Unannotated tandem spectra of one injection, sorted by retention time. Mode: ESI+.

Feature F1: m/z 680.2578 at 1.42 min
135.060,0.04 / 226.010,0.03 / 245.052,0.05
275.038,0.04 / 285.069,0.04 / 324.993,0.05
325.782,0.03 / 337.102,0.52 / 338.107,0.16
339.112,0.07 / 339.143,0.03 / 346.994,0.03
350.968,0.05 / 364.816,0.03 / 365.078,0.04
365.135,1.00 / 365.678,0.04 / 366.139,0.23
385.106,0.04 / 435.050,0.05 / 523.033,0.04
532.024,0.03

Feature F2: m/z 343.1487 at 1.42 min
105.033,0.41 / 106.036,0.05 / 109.062,0.05
114.857,0.04 / 121.064,0.06 / 136.076,0.05
140.040,0.05 / 163.075,1.00 / 164.078,0.09
165.081,0.05 / 181.085,0.07 / 183.099,0.28
184.101,0.05 / 194.043,0.05 / 206.074,0.06
215.096,0.05 / 251.098,0.05 / 287.063,0.05
295.187,0.05

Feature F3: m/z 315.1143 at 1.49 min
100.991,0.05 / 105.034,0.33 / 116.998,0.04
139.993,0.06 / 149.059,1.00 / 150.063,0.11
153.974,0.04 / 155.108,0.06 / 170.059,0.04
177.091,0.04 / 178.058,0.04 / 183.075,0.06
185.082,0.04 / 192.995,0.04 / 195.097,0.04
199.035,0.05 / 230.015,0.05 / 238.047,0.06
241.010,0.04 / 297.100,0.05 / 299.097,0.04
313.132,0.04

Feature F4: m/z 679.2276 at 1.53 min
150.055,0.04 / 163.085,0.04 / 211.096,0.04
319.063,0.05 / 323.139,0.04 / 336.162,0.04
336.924,0.05 / 337.048,0.04 / 337.104,0.75
338.067,0.04 / 338.110,0.20 / 339.099,0.04
339.227,0.04 / 342.104,0.04 / 348.083,0.04
365.136,1.00 / 366.089,0.05 / 366.138,0.23
367.135,0.05 / 395.127,0.04 / 554.540,0.05
585.634,0.04

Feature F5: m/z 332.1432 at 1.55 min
105.034,0.38 / 106.033,0.10 / 110.073,0.06
149.059,1.00 / 150.063,0.11 / 167.072,0.05
169.088,0.06 / 171.100,0.06 / 178.998,0.07
181.079,0.06 / 214.117,0.07 / 243.086,0.07
253.017,0.06 / 271.142,0.06 / 292.219,0.07
311.049,0.06

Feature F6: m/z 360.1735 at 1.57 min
97.029,0.03 / 104.986,0.04 / 105.034,0.35
110.073,0.03 / 140.983,0.03 / 163.075,1.00
164.076,0.11 / 165.081,0.08 / 171.100,0.04
197.082,0.03 / 199.057,0.04 / 205.077,0.04
206.100,0.03 / 269.086,0.04 / 299.052,0.03
342.041,0.03 / 342.251,0.03 / 343.046,0.03
358.159,0.03

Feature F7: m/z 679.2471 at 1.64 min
143.108,0.05 / 167.067,0.07 / 194.966,0.04
210.987,0.04 / 267.052,0.04 / 333.876,0.04
337.103,0.74 / 338.109,0.15 / 339.100,0.04
359.975,0.04 / 365.032,0.04 / 365.136,1.00
365.426,0.03 / 365.990,0.05 / 366.136,0.35
367.144,0.07 / 445.205,0.04 / 447.545,0.05
467.106,0.04 / 485.077,0.04 / 551.893,0.04

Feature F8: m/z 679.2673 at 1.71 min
150.057,0.02 / 334.214,0.02 / 335.113,0.02
337.103,0.63 / 338.106,0.11 / 364.895,0.03
365.134,1.00 / 365.248,0.02 / 366.136,0.29
367.139,0.04 / 388.018,0.02 / 396.966,0.03
397.046,0.02 / 419.837,0.02 / 571.123,0.03
578.635,0.02 / 586.149,0.02 / 588.066,0.02
590.238,0.03 / 591.600,0.03 / 649.009,0.03
659.551,0.02

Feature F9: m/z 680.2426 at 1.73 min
235.099,0.02 / 258.892,0.02 / 337.019,0.03
337.103,0.44 / 338.107,0.10 / 339.109,0.03
361.443,0.02 / 365.135,1.00 / 365.192,0.03
366.035,0.02 / 366.137,0.19 / 367.139,0.03
369.149,0.02 / 371.027,0.02 / 375.217,0.02
387.399,0.02 / 432.015,0.02 / 445.134,0.02
491.553,0.02 / 523.115,0.02 / 597.933,0.02
603.556,0.02

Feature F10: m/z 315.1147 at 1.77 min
105.033,0.29 / 106.037,0.07 / 133.100,0.05
149.059,1.00 / 150.063,0.27 / 163.036,0.04
170.014,0.04 / 172.089,0.04 / 177.090,0.06
181.066,0.04 / 190.043,0.04 / 194.049,0.04
197.076,0.04 / 205.045,0.04 / 227.089,0.05
255.061,0.04 / 277.073,0.05 / 277.103,0.05
309.124,0.05 / 312.910,0.04 / 313.107,0.04
313.153,0.07

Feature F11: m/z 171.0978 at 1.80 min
94.038,0.07 / 95.051,0.07 / 95.087,0.07
100.993,0.08 / 107.084,0.07 / 108.022,0.07
111.004,0.09 / 123.079,0.08 / 124.998,0.07
126.029,0.07 / 126.097,0.07 / 128.986,0.07
130.109,0.07 / 133.030,0.07 / 134.942,0.07
138.045,0.15 / 141.054,0.20 / 142.978,0.07
146.041,0.08 / 168.981,0.08 / 169.049,0.20
171.099,1.00

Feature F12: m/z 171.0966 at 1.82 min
91.057,0.05 / 95.045,0.05 / 95.088,0.05
107.086,0.09 / 113.057,0.06 / 123.041,0.05
124.047,0.06 / 130.004,0.06 / 132.000,0.05
134.041,0.05 / 137.089,0.06 / 141.052,0.20
141.093,0.06 / 143.046,0.06 / 150.012,0.05
151.072,0.08 / 152.056,0.07 / 162.973,0.05
165.035,0.06 / 169.049,0.17 / 169.094,0.06
171.099,1.00

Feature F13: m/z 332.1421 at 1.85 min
105.034,0.20 / 106.040,0.06 / 123.048,0.04
137.056,0.07 / 149.060,1.00 / 150.061,0.17
153.026,0.05 / 164.008,0.04 / 171.160,0.05
174.991,0.04 / 187.108,0.04 / 192.145,0.04
194.065,0.04 / 207.066,0.04 / 213.082,0.05
215.060,0.04 / 244.131,0.04 / 245.052,0.05
261.062,0.06 / 266.078,0.04 / 304.135,0.04
330.181,0.04

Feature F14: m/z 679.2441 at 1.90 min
117.064,0.04 / 183.035,0.06 / 225.091,0.05
250.085,0.05 / 280.073,0.05 / 319.070,0.05
337.104,0.66 / 338.112,0.08 / 339.106,0.06
339.147,0.05 / 340.106,0.04 / 365.134,1.00
366.136,0.28 / 367.140,0.12 / 368.152,0.07
368.821,0.04 / 396.024,0.05 / 426.176,0.05
481.563,0.05 / 521.266,0.05 / 652.062,0.06
674.286,0.05

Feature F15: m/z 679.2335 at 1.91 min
110.071,0.04 / 145.063,0.02 / 207.083,0.02
219.925,0.02 / 225.097,0.02 / 259.994,0.02
285.039,0.03 / 307.159,0.02 / 318.116,0.02
320.073,0.02 / 335.178,0.02 / 337.103,0.62
338.108,0.08 / 362.150,0.03 / 365.136,1.00
366.139,0.15 / 367.139,0.09 / 407.064,0.03
427.157,0.02 / 489.018,0.02 / 543.574,0.03
562.169,0.02

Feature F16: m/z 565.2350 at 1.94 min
126.054,0.05 / 129.068,0.05 / 223.095,0.07
225.138,0.05 / 243.098,0.05 / 251.124,0.20
280.083,0.05 / 292.084,0.05 / 337.104,0.09
361.209,0.05 / 365.134,1.00 / 366.139,0.26
367.143,0.07 / 405.105,0.05 / 413.188,0.05
418.084,0.06 / 418.149,0.05 / 431.206,0.06
461.682,0.05 / 519.008,0.06 / 525.492,0.05
563.243,0.05

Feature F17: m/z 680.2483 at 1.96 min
139.036,0.06 / 189.077,0.04 / 197.839,0.04
205.060,0.04 / 207.029,0.04 / 215.075,0.03
237.269,0.04 / 242.005,0.04 / 291.086,0.04
309.030,0.04 / 337.102,0.82 / 338.105,0.12
339.129,0.07 / 351.009,0.04 / 365.135,1.00
366.139,0.27 / 367.136,0.08 / 382.664,0.03
428.082,0.04 / 482.083,0.05 / 487.156,0.03
586.231,0.04

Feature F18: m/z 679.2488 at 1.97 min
109.062,0.03 / 110.071,0.03 / 123.037,0.03
149.055,0.03 / 195.039,0.03 / 245.033,0.03
252.973,0.03 / 255.081,0.03 / 283.022,0.03
291.086,0.07 / 322.182,0.03 / 337.103,0.54
338.109,0.12 / 339.114,0.03 / 365.135,1.00
366.138,0.18 / 367.141,0.03 / 537.616,0.04
576.710,0.03 / 580.618,0.04 / 671.353,0.03
675.661,0.03

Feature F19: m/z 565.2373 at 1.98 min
140.073,0.07 / 194.978,0.07 / 205.083,0.07
212.088,0.10 / 226.106,0.08 / 251.092,0.07
251.124,0.25 / 279.062,0.07 / 303.089,0.08
337.103,0.14 / 337.165,0.08 / 338.107,0.08
365.136,1.00 / 366.137,0.29 / 367.138,0.07
378.212,0.08 / 442.500,0.08 / 504.755,0.08
507.084,0.08 / 520.119,0.07 / 527.157,0.07
561.906,0.07

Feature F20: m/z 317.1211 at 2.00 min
105.034,0.31 / 106.038,0.06 / 107.047,0.05
111.079,0.05 / 127.041,0.05 / 131.049,0.06
139.038,0.06 / 147.043,0.06 / 149.060,1.00
150.061,0.09 / 151.067,0.09 / 155.099,0.07
171.100,0.28 / 185.079,0.06 / 192.038,0.06
194.057,0.06 / 197.081,0.09 / 201.045,0.08
209.073,0.07 / 236.107,0.06 / 273.064,0.06
281.108,0.09

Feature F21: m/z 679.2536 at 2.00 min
124.042,0.05 / 211.094,0.05 / 217.109,0.04
233.022,0.04 / 238.075,0.04 / 259.020,0.04
260.097,0.04 / 309.082,0.04 / 321.996,0.04
323.142,0.04 / 337.104,0.75 / 338.104,0.18
338.166,0.04 / 339.105,0.05 / 365.135,1.00
366.137,0.34 / 367.143,0.04 / 439.302,0.04
476.117,0.04 / 591.127,0.04 / 617.948,0.04
619.817,0.06

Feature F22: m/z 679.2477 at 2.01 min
105.030,0.03 / 147.048,0.03 / 165.053,0.03
183.105,0.03 / 245.130,0.03 / 261.098,0.03
291.076,0.05 / 317.112,0.04 / 333.208,0.04
337.104,0.44 / 338.106,0.15 / 365.136,1.00
366.136,0.23 / 367.139,0.07 / 389.100,0.03
408.123,0.03 / 409.128,0.03 / 423.136,0.03
435.195,0.03 / 498.156,0.03 / 530.970,0.04
545.109,0.04

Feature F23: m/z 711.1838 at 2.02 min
156.078,0.09 / 163.039,0.10 / 187.037,0.10
191.035,0.15 / 217.054,0.09 / 229.051,0.10
233.052,0.10 / 289.069,0.27 / 294.682,0.10
301.088,0.10 / 318.002,0.10 / 344.100,0.10
361.085,0.12 / 364.948,0.09 / 365.134,1.00
366.141,0.22 / 409.101,0.10 / 423.145,0.10
428.107,0.11 / 465.127,0.09 / 559.150,0.14
579.140,0.16

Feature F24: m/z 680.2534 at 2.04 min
189.014,0.05 / 213.085,0.05 / 267.023,0.04
274.103,0.05 / 281.137,0.04 / 291.089,0.05
336.873,0.04 / 337.104,0.56 / 338.107,0.22
339.110,0.07 / 353.131,0.05 / 365.136,1.00
366.136,0.25 / 367.142,0.13 / 367.181,0.04
389.025,0.04 / 393.118,0.04 / 413.062,0.05
428.140,0.04 / 468.090,0.04 / 535.175,0.05
603.254,0.04

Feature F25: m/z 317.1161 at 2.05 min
105.033,0.51 / 106.035,0.11 / 115.038,0.07
117.054,0.06 / 132.101,0.07 / 149.059,1.00
150.065,0.18 / 170.983,0.07 / 171.098,0.48
173.092,0.08 / 197.084,0.08 / 205.100,0.08
209.079,0.17 / 218.118,0.07 / 223.061,0.11
231.184,0.08 / 233.080,0.07 / 242.123,0.09
263.090,0.07 / 264.095,0.09 / 265.142,0.12
281.094,0.09

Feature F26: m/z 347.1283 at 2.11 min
95.016,0.09 / 110.036,0.13 / 123.046,0.12
125.058,0.26 / 127.035,0.13 / 139.038,0.19
145.125,0.10 / 147.048,0.08 / 153.053,0.22
154.062,0.28 / 165.055,0.15 / 165.082,0.09
179.070,0.08 / 185.080,1.00 / 186.085,0.19
187.106,0.14 / 205.080,0.08 / 214.111,0.12
219.066,0.08 / 270.115,0.08 / 277.126,0.09
327.083,0.10

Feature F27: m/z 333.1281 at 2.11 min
105.034,0.26 / 107.047,0.06 / 122.038,0.15
123.044,0.07 / 131.108,0.06 / 137.057,0.07
147.031,0.06 / 149.058,1.00 / 150.062,0.10
161.012,0.06 / 163.080,0.06 / 167.069,0.20
188.065,0.07 / 203.063,0.06 / 215.026,0.06
237.088,0.06 / 243.077,0.06 / 263.158,0.08
270.079,0.07 / 316.084,0.06 / 317.102,0.07
331.220,0.08

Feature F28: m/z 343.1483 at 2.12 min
105.033,0.53 / 106.036,0.06 / 123.040,0.05
157.168,0.04 / 163.074,1.00 / 164.078,0.15
165.056,0.06 / 166.074,0.04 / 171.100,0.07
195.061,0.04 / 201.144,0.04 / 223.064,0.04
246.149,0.04 / 261.066,0.04 / 281.078,0.06
285.129,0.04 / 296.001,0.05 / 310.170,0.04
327.082,0.04 / 327.204,0.04 / 333.187,0.05
341.318,0.04

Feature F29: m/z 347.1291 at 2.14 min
95.011,0.12 / 106.035,0.06 / 107.045,0.06
110.035,0.17 / 125.059,0.15 / 126.065,0.09
132.959,0.07 / 139.036,0.18 / 153.054,0.26
154.062,0.15 / 155.030,0.06 / 164.078,0.10
165.046,0.06 / 185.080,1.00 / 186.083,0.08
187.045,0.06 / 193.049,0.08 / 268.093,0.07
271.093,0.10 / 277.096,0.06 / 287.167,0.06
345.149,0.06

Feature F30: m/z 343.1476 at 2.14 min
105.033,0.56 / 106.036,0.05 / 107.047,0.05
124.075,0.06 / 127.043,0.06 / 136.116,0.05
163.075,1.00 / 164.077,0.26 / 171.102,0.05
189.123,0.05 / 211.130,0.05 / 215.113,0.04
231.041,0.05 / 240.079,0.04 / 264.065,0.05
269.044,0.06 / 270.108,0.05 / 273.050,0.06
280.063,0.04 / 281.100,0.06 / 309.064,0.05
337.107,0.05

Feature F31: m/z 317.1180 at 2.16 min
105.032,0.44 / 119.049,0.15 / 125.054,0.10
134.036,0.08 / 149.058,1.00 / 150.064,0.31
166.033,0.08 / 166.064,0.09 / 167.071,0.14
171.097,0.17 / 184.077,0.13 / 185.074,0.19
194.058,0.15 / 197.082,0.13 / 208.117,0.09
209.079,0.28 / 235.109,0.08 / 251.091,0.09
253.109,0.09 / 263.090,0.11 / 264.097,0.08
281.103,0.18

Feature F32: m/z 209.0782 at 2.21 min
105.033,0.09 / 120.082,0.09 / 122.953,0.08
123.083,0.08 / 130.075,0.08 / 133.100,0.14
144.989,0.08 / 147.045,0.08 / 149.059,0.23
149.097,0.12 / 151.035,0.08 / 151.110,0.13
169.125,0.09 / 171.027,0.11 / 174.017,0.09
174.135,0.08 / 175.116,0.08 / 193.080,0.33
193.120,0.13 / 194.056,0.19 / 207.073,0.08
209.076,1.00

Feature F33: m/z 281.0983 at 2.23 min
107.084,0.36 / 120.078,0.52 / 129.124,0.41
136.120,0.36 / 143.027,0.42 / 149.025,0.68
169.942,0.38 / 185.080,0.64 / 187.029,0.39
202.042,0.38 / 205.091,0.39 / 223.054,1.00
243.128,0.54 / 244.020,0.39 / 258.042,0.39
259.057,0.38 / 261.149,0.49 / 263.086,0.58
264.133,0.49 / 265.145,0.54 / 268.069,0.41
279.117,0.55

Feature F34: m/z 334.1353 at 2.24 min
105.032,0.53 / 106.038,0.09 / 123.043,0.17
133.060,0.11 / 137.058,0.23 / 146.058,0.08
149.058,1.00 / 150.066,0.20 / 167.071,0.16
181.095,0.09 / 188.070,0.19 / 189.126,0.08
191.064,0.08 / 205.098,0.09 / 211.062,0.11
219.106,0.09 / 244.968,0.08 / 256.082,0.11
268.063,0.09 / 273.981,0.08 / 274.073,0.08
303.071,0.08

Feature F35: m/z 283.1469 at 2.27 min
105.037,0.09 / 115.060,0.09 / 123.088,0.08
131.083,0.08 / 136.111,0.09 / 137.057,0.09
139.141,0.08 / 155.108,0.08 / 163.031,0.12
169.119,0.08 / 178.058,0.09 / 179.001,0.08
183.105,0.09 / 189.096,0.09 / 197.124,0.08
206.106,0.09 / 249.064,0.10 / 257.085,0.08
267.201,0.08 / 270.128,0.09 / 281.134,0.63
283.150,1.00

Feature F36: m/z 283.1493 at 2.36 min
107.085,0.08 / 109.066,0.06 / 117.073,0.06
123.083,0.12 / 127.074,0.06 / 149.094,0.09
151.013,0.07 / 159.043,0.06 / 177.165,0.06
188.066,0.06 / 195.175,0.06 / 196.070,0.07
207.102,0.06 / 221.112,0.06 / 223.132,0.06
241.118,0.06 / 249.147,0.07 / 251.084,0.10
265.141,0.18 / 267.117,0.06 / 281.133,0.31
283.150,1.00

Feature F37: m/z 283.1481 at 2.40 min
95.111,0.05 / 101.025,0.04 / 121.084,0.06
127.052,0.05 / 146.053,0.04 / 155.074,0.05
199.122,0.05 / 202.070,0.05 / 206.989,0.05
219.142,0.05 / 224.113,0.05 / 231.132,0.05
233.110,0.05 / 243.028,0.05 / 247.240,0.05
251.090,0.06 / 263.067,0.04 / 265.139,0.22
266.144,0.10 / 267.122,0.07 / 281.136,0.21
283.150,1.00

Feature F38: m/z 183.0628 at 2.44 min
94.871,0.08 / 95.049,0.23 / 97.967,0.12
101.099,0.11 / 107.088,0.10 / 123.044,1.00
125.058,0.09 / 140.046,0.56 / 141.047,0.28
153.059,0.18 / 154.063,0.15 / 155.070,0.88
156.075,0.18 / 156.138,0.09 / 159.969,0.13
164.072,0.10 / 165.093,0.14 / 167.104,0.14
169.083,0.09 / 170.082,0.09 / 181.050,0.20
183.066,0.42

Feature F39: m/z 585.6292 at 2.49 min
171.076,0.08 / 217.074,0.06 / 229.030,0.06
249.114,0.06 / 267.157,0.07 / 268.156,0.08
283.151,0.10 / 288.689,0.06 / 323.145,0.06
325.163,0.11 / 333.684,0.09 / 337.105,0.16
338.104,0.08 / 341.189,0.07 / 365.129,0.10
414.270,0.06 / 419.182,0.06 / 484.220,0.06
488.174,0.09 / 496.675,0.06 / 574.883,0.07
585.635,1.00

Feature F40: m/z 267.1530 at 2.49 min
105.069,0.12 / 107.086,0.10 / 109.075,0.10
119.045,0.10 / 128.062,0.16 / 131.087,0.11
141.066,0.17 / 144.058,0.14 / 145.059,0.12
155.054,0.10 / 173.056,0.11 / 189.092,0.11
207.097,0.23 / 209.108,0.19 / 231.117,0.14
231.127,0.14 / 249.039,0.13 / 249.112,1.00
250.113,0.18 / 265.111,0.12 / 265.139,0.46
267.156,0.99

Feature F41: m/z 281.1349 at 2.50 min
91.057,0.16 / 103.051,0.18 / 119.089,0.15
121.099,0.12 / 138.045,0.13 / 157.078,0.13
160.977,0.15 / 167.022,0.13 / 185.012,0.13
201.122,0.14 / 205.121,0.13 / 211.077,0.15
231.048,0.13 / 237.093,0.22 / 251.124,0.16
261.114,0.13 / 262.128,0.13 / 263.133,0.13
265.142,0.23 / 279.127,0.18 / 279.163,0.20
281.135,1.00

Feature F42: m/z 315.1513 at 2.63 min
105.033,0.39 / 106.036,0.13 / 113.064,0.05
133.101,0.07 / 141.061,0.08 / 145.104,0.05
149.059,1.00 / 150.063,0.14 / 151.042,0.06
155.085,0.08 / 195.061,0.06 / 211.076,0.15
212.078,0.09 / 217.124,0.09 / 226.091,0.06
237.088,0.08 / 277.121,0.10 / 279.136,0.58
280.140,0.09 / 281.146,0.10 / 297.150,0.06
313.155,0.06

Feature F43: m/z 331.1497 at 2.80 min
105.033,0.44 / 137.061,0.25 / 138.062,0.11
149.059,1.00 / 150.061,0.11 / 151.075,0.36
179.082,0.10 / 189.089,0.16 / 205.065,0.09
210.071,0.12 / 227.104,0.11 / 235.078,0.09
241.089,0.10 / 253.120,0.15 / 255.098,0.11
277.118,0.12 / 285.112,0.17 / 287.126,0.27
295.190,0.10 / 297.147,0.12 / 304.117,0.09
329.130,0.09

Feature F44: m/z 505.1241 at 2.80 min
116.075,0.07 / 133.102,0.08 / 134.103,0.08
137.100,0.06 / 181.046,0.06 / 191.145,0.22
209.153,0.18 / 209.974,0.06 / 211.166,0.08
237.005,0.09 / 265.145,0.09 / 267.158,0.15
279.118,0.06 / 337.113,0.08 / 371.209,0.08
382.185,0.06 / 453.245,0.08 / 462.139,0.06
489.184,0.06 / 502.117,0.06 / 503.138,0.06
505.128,1.00

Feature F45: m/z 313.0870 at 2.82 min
105.032,0.63 / 109.065,0.13 / 112.996,0.09
121.062,0.08 / 127.072,0.08 / 149.059,1.00
150.061,0.08 / 151.038,0.28 / 155.086,0.08
169.051,0.11 / 179.049,0.08 / 195.105,0.09
209.115,0.18 / 223.074,0.12 / 267.135,0.13
277.132,0.24 / 279.142,0.09 / 283.162,0.09
295.079,0.17 / 297.140,0.09 / 303.123,0.08
311.138,0.08

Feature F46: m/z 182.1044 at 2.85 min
107.069,0.10 / 108.078,0.02 / 123.007,0.01
123.080,0.04 / 125.062,0.01 / 137.099,0.02
139.112,0.01 / 141.023,0.01 / 141.960,0.01
145.015,0.02 / 153.053,0.01 / 154.074,0.03
154.124,0.02 / 160.075,0.02 / 161.052,0.01
162.071,0.01 / 163.029,0.02 / 163.132,1.00
164.135,0.06 / 165.091,0.02 / 167.105,0.01
182.106,0.09

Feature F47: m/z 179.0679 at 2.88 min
89.038,0.07 / 101.093,0.07 / 107.070,0.43
108.072,0.07 / 119.050,0.07 / 120.059,0.07
121.064,0.07 / 125.067,0.09 / 131.044,0.07
133.063,0.07 / 142.959,0.07 / 145.025,0.09
146.033,0.08 / 146.106,0.08 / 147.044,0.57
153.052,0.09 / 161.061,0.19 / 161.100,0.07
163.131,1.00 / 164.142,0.11 / 171.071,0.08
179.068,0.50

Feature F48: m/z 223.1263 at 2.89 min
89.055,0.07 / 101.097,0.08 / 107.067,0.11
113.025,0.11 / 121.104,0.11 / 127.112,0.07
137.129,0.07 / 149.140,0.08 / 151.070,0.09
163.133,0.91 / 164.131,0.10 / 177.094,0.09
181.095,0.07 / 189.090,0.08 / 200.119,0.08
204.084,0.11 / 206.124,0.08 / 207.140,0.16
212.085,0.07 / 214.120,0.37 / 221.116,0.10
223.128,1.00

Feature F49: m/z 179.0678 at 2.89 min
101.097,0.13 / 102.099,0.07 / 107.071,0.87
108.075,0.14 / 116.064,0.08 / 118.041,0.15
119.049,0.21 / 128.055,0.08 / 129.117,0.09
133.064,0.08 / 139.112,0.08 / 145.017,0.08
145.123,0.08 / 147.043,0.35 / 160.987,0.11
161.057,0.11 / 161.098,0.09 / 163.067,0.14
163.133,1.00 / 164.137,0.14 / 165.069,0.10
179.068,0.55

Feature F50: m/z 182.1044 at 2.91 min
76.073,0.01 / 99.045,0.02 / 107.069,0.14
109.072,0.01 / 119.056,0.02 / 119.084,0.01
121.069,0.01 / 121.098,0.02 / 123.008,0.02
123.114,0.03 / 128.055,0.01 / 131.037,0.01
153.058,0.02 / 160.075,0.03 / 162.078,0.01
163.028,0.03 / 163.080,0.02 / 163.132,1.00
164.136,0.15 / 165.089,0.04 / 180.073,0.04
182.107,0.18

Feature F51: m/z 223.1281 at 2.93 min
105.030,0.07 / 107.070,0.10 / 121.069,0.07
124.064,0.08 / 125.096,0.07 / 135.090,0.08
135.118,0.08 / 141.952,0.07 / 145.102,0.08
151.040,0.07 / 160.077,0.08 / 163.130,0.15
164.136,0.10 / 171.079,0.10 / 177.092,0.08
189.087,0.11 / 205.122,0.09 / 207.099,0.24
209.154,0.08 / 214.120,0.27 / 219.090,0.13
223.129,1.00

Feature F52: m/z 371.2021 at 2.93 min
107.047,0.12 / 107.087,0.20 / 109.100,0.13
119.086,0.11 / 122.072,0.13 / 133.101,1.00
134.105,0.17 / 135.080,0.15 / 137.059,0.15
137.095,0.39 / 149.133,0.19 / 185.113,0.12
191.143,0.78 / 192.145,0.26 / 193.155,0.18
209.152,0.69 / 210.163,0.18 / 211.169,0.55
333.171,0.11 / 337.103,0.12 / 369.180,0.12
369.224,0.60

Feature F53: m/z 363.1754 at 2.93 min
105.033,0.39 / 136.090,0.21 / 137.058,1.00
143.098,0.25 / 155.113,0.23 / 163.074,0.91
164.078,0.53 / 181.066,0.22 / 183.029,0.22
189.090,0.46 / 201.085,0.40 / 235.163,0.22
236.073,0.22 / 259.094,0.21 / 265.184,0.23
272.147,0.24 / 282.129,0.23 / 290.092,0.24
295.133,0.54 / 309.203,0.22 / 311.126,0.23
349.126,0.22

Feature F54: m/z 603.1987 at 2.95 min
159.080,0.08 / 163.077,0.08 / 181.050,0.12
226.076,0.08 / 227.160,0.17 / 234.012,0.08
261.107,0.09 / 267.094,0.09 / 275.008,0.09
286.132,0.11 / 291.120,0.16 / 337.172,0.13
341.152,0.12 / 349.710,0.08 / 352.142,0.10
352.799,0.08 / 359.111,0.11 / 404.164,0.08
429.210,0.09 / 487.278,0.08 / 600.410,0.08
603.203,1.00

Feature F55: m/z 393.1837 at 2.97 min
129.018,0.07 / 139.037,0.09 / 146.070,0.07
147.004,0.08 / 157.120,0.08 / 179.067,0.09
191.014,0.07 / 223.091,0.08 / 224.095,0.07
225.109,0.07 / 235.089,0.07 / 264.131,0.11
266.111,0.08 / 287.123,0.07 / 297.134,0.08
317.138,0.08 / 321.165,0.07 / 351.120,0.07
357.230,0.08 / 385.656,0.08 / 391.205,0.08
393.187,1.00

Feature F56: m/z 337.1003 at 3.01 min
95.048,0.05 / 109.062,0.05 / 119.049,0.05
122.106,0.05 / 123.081,0.05 / 129.058,0.05
171.074,0.06 / 183.059,0.05 / 186.073,0.05
189.112,0.05 / 211.099,0.06 / 249.152,0.05
268.164,0.05 / 273.142,0.05 / 301.163,0.10
302.173,0.05 / 303.130,0.05 / 310.215,0.05
328.133,0.06 / 335.144,0.14 / 335.183,0.16
337.103,1.00

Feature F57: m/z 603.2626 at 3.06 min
95.090,0.08 / 167.075,0.11 / 181.053,0.11
209.047,0.23 / 209.077,0.11 / 227.059,0.37
245.069,0.44 / 255.083,0.11 / 263.079,0.24
264.089,0.08 / 265.143,0.13 / 283.154,0.08
305.130,0.08 / 307.150,0.08 / 309.166,0.10
327.088,0.11 / 365.134,0.15 / 395.174,0.08
415.162,1.00 / 416.167,0.27 / 417.180,0.10
434.180,0.11

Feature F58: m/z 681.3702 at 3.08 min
143.116,0.07 / 164.081,0.04 / 307.152,0.08
308.163,0.06 / 309.164,0.14 / 335.183,0.05
336.176,0.06 / 337.104,0.39 / 337.202,0.05
338.104,0.19 / 339.109,0.06 / 351.177,0.05
365.134,1.00 / 365.185,0.11 / 366.139,0.25
367.146,0.09 / 367.207,0.07 / 395.199,0.05
396.207,0.07 / 399.192,0.09 / 431.164,0.05
681.371,0.10

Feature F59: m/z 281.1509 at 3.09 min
105.069,0.41 / 107.012,0.34 / 107.048,1.00
108.053,0.26 / 115.055,0.32 / 118.090,0.27
133.061,0.24 / 145.066,0.38 / 147.078,0.62
149.096,0.24 / 151.108,0.23 / 161.098,0.23
165.127,0.23 / 182.064,0.25 / 184.104,0.24
187.109,0.50 / 217.112,0.27 / 249.158,0.29
259.087,0.25 / 262.133,0.38 / 263.169,0.25
279.156,0.32

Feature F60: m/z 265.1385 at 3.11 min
99.044,0.03 / 109.100,0.03 / 141.094,0.03
167.106,0.03 / 173.120,0.03 / 189.126,0.06
191.107,0.03 / 203.146,0.03 / 205.088,0.04
207.137,0.06 / 209.115,0.09 / 218.077,0.03
227.105,0.03 / 229.144,0.08 / 230.144,0.03
231.136,0.03 / 232.141,0.03 / 246.133,0.03
247.251,0.03 / 249.146,0.10 / 263.125,0.07
265.140,1.00

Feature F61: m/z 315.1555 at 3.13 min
105.033,0.17 / 107.049,0.31 / 108.052,0.06
121.065,0.04 / 125.054,0.04 / 133.064,0.27
134.066,0.05 / 149.059,1.00 / 150.063,0.12
155.104,0.04 / 177.090,0.06 / 179.104,0.03
191.106,0.06 / 263.162,0.05 / 265.176,0.04
277.136,0.03 / 277.175,0.03 / 279.139,0.07
281.173,0.04 / 283.091,0.04 / 297.154,0.04
297.163,0.04

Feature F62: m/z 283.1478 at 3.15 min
103.084,0.05 / 121.096,0.05 / 125.094,0.06
126.099,0.05 / 137.096,0.06 / 165.070,0.09
165.089,0.06 / 177.128,0.05 / 181.070,0.07
183.098,0.06 / 189.126,0.05 / 218.174,0.05
231.148,0.06 / 238.188,0.06 / 253.091,0.07
265.180,0.07 / 267.062,0.06 / 269.135,0.09
281.088,0.05 / 281.136,0.10 / 281.166,0.07
283.152,1.00

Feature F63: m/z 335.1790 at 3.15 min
105.032,0.16 / 142.097,0.12 / 149.059,0.25
150.061,0.41 / 151.043,0.13 / 151.102,0.13
153.092,0.12 / 165.130,0.13 / 181.044,0.12
221.168,0.16 / 226.055,0.16 / 227.127,0.12
252.209,0.14 / 255.131,0.12 / 267.101,0.12
277.096,0.15 / 283.157,0.14 / 288.209,0.12
301.161,0.16 / 305.075,0.12 / 333.162,0.12
335.182,1.00

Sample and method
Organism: Homo sapiens
MS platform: maXis
Study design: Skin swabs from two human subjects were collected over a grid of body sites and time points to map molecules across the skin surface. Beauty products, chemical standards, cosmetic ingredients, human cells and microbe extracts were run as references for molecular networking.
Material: skin swab
Title: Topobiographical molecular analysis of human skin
